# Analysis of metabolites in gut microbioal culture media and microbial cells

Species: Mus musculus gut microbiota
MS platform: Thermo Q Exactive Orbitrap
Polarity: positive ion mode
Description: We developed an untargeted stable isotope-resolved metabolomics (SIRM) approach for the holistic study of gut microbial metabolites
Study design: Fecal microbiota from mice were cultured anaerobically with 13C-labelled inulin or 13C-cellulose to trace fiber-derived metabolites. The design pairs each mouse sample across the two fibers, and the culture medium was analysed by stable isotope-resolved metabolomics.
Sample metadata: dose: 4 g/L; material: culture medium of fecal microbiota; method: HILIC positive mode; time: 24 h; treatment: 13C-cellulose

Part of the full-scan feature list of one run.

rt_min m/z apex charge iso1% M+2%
3.85 132.0444 1.8e6 - - -
3.85 139.0865 1.8e6 - - -
3.85 303.1696 1.7e6 - - -
3.85 322.1758 1.7e6 - - -
3.85 111.0919 1.7e6 - - -
3.85 70.0651 1.6e6 - - -
3.85 328.1861 1.6e6 - - -
3.85 126.0914 1.6e6 - - -
3.85 216.1591 1.5e6 - - -
3.85 198.1123 1.4e6 - - -
3.85 213.1597 1.4e6 - - -
3.85 112.0759 1.4e6 - - -
3.85 271.1646 1.4e6 - - -
3.85 524.3432 1.3e6 - - -
3.85 158.1174 1.2e6 - - -
3.85 215.0847 1.2e6 - - -
3.85 279.1699 1.1e6 - - -
3.85 325.1861 1.1e6 - - -
3.85 345.2764 1.1e6 - - -
3.85 163.0865 1.0e6 - - -
3.85 156.1018 9.5e5 - - -
3.85 268.1287 9.0e5 - - -
3.87 591.3165 5.1e6 1 32 -
3.87 123.0554 5.0e6 - - -
3.87 209.0919 5.0e6 - - -
3.87 259.1072 4.9e6 - - -
3.87 195.1126 4.8e6 - - -
3.87 357.2781 4.8e6 1 32 -
3.87 448.2851 4.6e6 - - -
3.87 441.4199 4.2e6 - - -
3.87 129.1023 3.9e6 - - -
3.87 243.0874 3.8e6 - - -
3.87 174.1124 3.8e6 - - -
3.87 273.1593 3.2e6 - - -
3.87 141.1021 2.9e6 - - -
3.87 639.2792 2.8e6 - - -
3.87 233.1031 2.7e6 - - -
3.87 143.0814 2.5e6 - - -
3.87 444.4389 2.5e6 - - -
3.87 120.0558 2.5e6 - - -
3.87 134.0712 2.5e6 - - -
3.87 159.1038 2.3e6 - - -
3.87 208.0966 2.3e6 - - -
3.87 302.1163 2.3e6 - - -
3.87 373.2729 2.2e6 - - -
3.87 153.1021 2.2e6 - - -
3.87 152.0706 2.1e6 - - -
3.87 312.1911 2.0e6 - - -
3.87 128.1071 1.8e6 - - -
3.87 327.2658 1.7e6 - - -
3.87 111.0555 1.7e6 - - -
3.87 265.1540 1.7e6 - - -
3.87 130.0652 1.7e6 - - -
3.87 164.0649 1.7e6 - - -
3.87 209.1282 1.6e6 - - -
3.87 635.3376 1.6e6 - - -
3.87 281.0983 1.6e6 - - -
3.87 329.2813 1.5e6 - - -
3.87 309.2553 1.5e6 - - -
3.87 174.0582 1.4e6 - - -
3.87 341.0650 1.3e6 - - -
3.87 330.2016 1.2e6 - - -
3.87 240.1339 9.5e5 - - -
3.87 194.1174 9.5e5 - - -
3.87 181.1334 9.5e5 - - -
3.87 266.2135 9.2e5 - - -
3.87 257.0949 7.6e5 - - -
3.87 457.4148 7.3e5 - - -
3.87 355.2621 6.6e5 - - -
3.89 286.1757 5.1e6 - - -
3.89 128.0529 5.0e6 - - -
3.89 233.1493 4.7e6 - - -
3.89 426.3205 3.8e6 - - -
3.89 152.9912 2.6e6 - - -
3.89 74.0608 1.5e6 - - -
3.89 233.9543 1.5e6 - - -
3.89 204.0687 1.2e6 - - -
3.89 301.0128 1.1e6 - - -
3.89 340.1972 1.0e6 - - -
3.89 231.0253 1.0e6 - - -
3.89 210.1122 9.9e5 - - -
3.89 314.1704 9.7e5 - - -
3.89 559.3073 9.7e5 - - -
3.89 368.0760 9.0e5 - - -
3.89 288.1006 8.6e5 - - -
3.89 241.1178 7.8e5 - - -
3.89 317.2540 6.4e5 - - -
3.92 178.0443 4.7e6 - - -
3.92 251.1135 3.5e6 - - -
3.92 449.2055 2.4e6 - - -
3.92 440.2493 2.0e6 - - -
3.92 203.1389 1.9e6 - - -
3.92 272.1059 1.8e6 - - -
3.92 291.1470 1.7e6 - - -
3.92 300.1549 1.6e6 - - -
3.92 243.1336 1.5e6 - - -
3.92 330.1653 1.4e6 - - -
3.92 224.0409 1.3e6 - - -
3.92 181.0432 1.0e6 - - -
3.92 259.1648 9.8e5 - - -
3.92 383.1916 9.4e5 - - -
3.92 245.0586 9.2e5 - - -
3.92 235.1431 8.0e5 - - -
3.92 132.0114 7.6e5 - - -
3.92 130.0322 7.1e5 - - -
3.92 288.1542 6.6e5 - - -
3.92 190.0861 6.4e5 - - -
3.92 201.0691 6.0e5 - - -
3.94 217.0098 2.9e6 - - -
3.94 350.1704 2.3e6 - - -
3.94 247.1073 2.2e6 - - -
3.94 110.9394 2.2e6 - - -
3.94 336.1039 1.9e6 - - -
3.94 182.9602 1.5e6 - - -
3.94 186.0759 1.4e6 - - -
3.94 320.1809 1.2e6 - - -
3.94 620.2730 1.0e6 - - -
3.94 221.0322 9.2e5 - - -
3.94 258.1444 8.6e5 - - -
3.94 192.0688 8.3e5 - - -
3.94 348.1576 7.0e5 - - -
3.94 281.1491 6.4e5 - - -
3.97 189.1232 3.7e6 1 23 17
3.97 173.0378 2.2e6 - - -
3.97 175.0445 2.0e6 - - -
3.97 247.1109 1.8e6 - - -
3.97 265.2381 1.7e6 - - -
3.97 219.0254 1.5e6 - - -
3.97 192.1346 1.4e6 - - -
3.97 283.2485 1.3e6 - - -
3.97 238.1071 1.2e6 - - -
3.97 228.0178 1.2e6 - - -
3.97 185.0708 9.9e5 - - -
3.97 366.1765 9.5e5 - - -
3.97 230.0246 9.3e5 - - -
3.97 301.2591 8.7e5 - - -
3.97 534.2657 8.3e5 - - -
3.97 252.0628 8.1e5 - - -
3.97 231.1337 8.0e5 - - -
3.97 247.0744 6.9e5 - - -
3.97 156.0476 6.6e5 - - -
3.97 196.0966 6.4e5 - - -
3.97 283.1397 5.9e5 - - -
3.97 264.2348 5.8e5 - - -
3.97 311.0182 5.2e5 - - -
3.97 357.1761 4.8e5 - - -
3.99 227.1386 5.3e6 1 13 -
3.99 279.1334 4.3e6 1 16 -
3.99 269.1603 4.2e6 1 12 -
3.99 272.1599 4.1e6 1 13 -
3.99 202.0530 3.8e6 - - -
3.99 286.1387 3.2e6 - - -
3.99 205.0640 3.1e6 - - -
3.99 150.1124 2.9e6 - - -
3.99 167.0814 2.6e6 - - -
3.99 274.1215 2.6e6 - - -
3.99 199.0533 2.6e6 - - -
3.99 475.2209 2.4e6 1 23 -
3.99 160.0967 2.0e6 - - -
3.99 185.0377 2.0e6 - - -
3.99 253.1178 1.8e6 - - -
3.99 260.1600 1.8e6 - - -
3.99 260.1024 1.8e6 - - -
3.99 295.1395 1.7e6 - - -
3.99 165.0684 1.6e6 - - -
3.99 276.1276 1.5e6 - - -
3.99 261.9690 1.5e6 - - -
3.99 241.1291 1.4e6 - - -
3.99 276.1547 1.4e6 - - -
3.99 198.1552 1.3e6 - - -
3.99 813.4321 1.2e6 - - -
3.99 273.0300 1.2e6 - - -
3.99 162.0492 1.2e6 - - -
3.99 319.2696 1.1e6 - - -
3.99 132.0964 1.1e6 - - -
3.99 231.0796 9.7e5 - - -
3.99 119.0356 9.5e5 - - -
3.99 712.3854 9.3e5 1 41 -
3.99 245.1492 9.2e5 - - -
3.99 306.2017 9.1e5 - - -
3.99 228.0795 8.2e5 - - -
3.99 233.0409 8.1e5 - - -
3.99 193.9938 8.0e5 - - -
3.99 286.0851 7.9e5 - - -
3.99 171.0220 7.9e5 - - -
3.99 269.0409 7.8e5 - - -
3.99 280.1287 7.7e5 - - -
3.99 233.0913 7.6e5 - - -
3.99 209.9710 7.4e5 - - -
3.99 82.0657 7.3e5 - - -
3.99 147.0264 7.1e5 - - -
3.99 188.0915 6.7e5 - - -
3.99 456.2083 6.6e5 - - -
3.99 184.0967 6.2e5 - - -
3.99 177.0601 5.8e5 - - -
3.99 333.1471 5.8e5 - - -
3.99 297.1459 5.7e5 - - -
3.99 306.1652 5.5e5 - - -
3.99 73.0485 5.4e5 - - -
3.99 274.1392 5.3e5 - - -
